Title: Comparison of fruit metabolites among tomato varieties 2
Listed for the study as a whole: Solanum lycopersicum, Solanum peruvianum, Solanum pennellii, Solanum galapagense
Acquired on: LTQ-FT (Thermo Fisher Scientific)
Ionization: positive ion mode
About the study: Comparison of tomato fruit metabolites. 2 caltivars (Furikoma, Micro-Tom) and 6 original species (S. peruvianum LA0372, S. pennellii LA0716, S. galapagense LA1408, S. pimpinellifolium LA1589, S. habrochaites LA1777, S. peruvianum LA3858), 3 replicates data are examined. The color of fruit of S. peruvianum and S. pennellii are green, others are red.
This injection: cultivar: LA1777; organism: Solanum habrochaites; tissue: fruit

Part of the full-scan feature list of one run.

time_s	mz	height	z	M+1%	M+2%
1357	575.272	3.8e5	1	27	-
1357	235.181	3.8e5	1	13	-
1357	410.140	3.7e5	1	22	9
1357	413.218	3.0e5	1	21	-
1357	819.286	2.3e5	1	37	-
1357	984.415	2.0e5	1	41	-
1357	427.172	1.4e5	-	-	-
1360	1192.277	3.0e5	-	-	-
1360	1193.026	1.0e5	-	-	-
1360	1233.810	9.2e4	-	-	-
1362	410.149	3.0e5	-	-	-
1362	1192.548	2.1e5	-	-	-
1362	1089.679	1.5e5	-	-	-
1362	810.932	1.0e5	-	-	-
1364	1089.997	3.9e6	1	13	-
1364	1089.747	3.7e6	2	78	-
1364	1090.498	1.9e6	-	-	-
1364	1452.349	3.5e5	-	-	-
1364	376.041	2.6e5	-	-	-
1364	1090.211	2.4e5	-	-	-
1364	1453.673	1.9e5	-	-	-
1364	142.098	1.3e5	-	-	-
1366	609.288	2.5e5	1	34	-
1369	235.181	3.8e5	-	-	-
1371	1132.516	1.2e5	-	-	-
1371	1132.266	1.2e5	-	-	-
1373	1103.993	4.0e5	2	70	-
1375	1103.744	2.8e5	2	127	-
1375	1103.494	1.1e5	-	-	-
1379	505.135	1.1e5	-	-	-
1379	415.161	1.1e5	-	-	-
1381	235.181	3.5e5	-	-	-
1382	398.218	2.6e5	-	-	-
1387	378.036	4.2e5	-	-	-
1387	235.181	3.7e5	1	16	-
1388	1160.536	2.8e5	2	83	-
1388	1160.286	1.8e5	2	153	-
1396	376.038	4.2e5	-	-	-
1398	825.429	7.6e5	1	47	-
1398	413.218	4.1e5	1	22	-
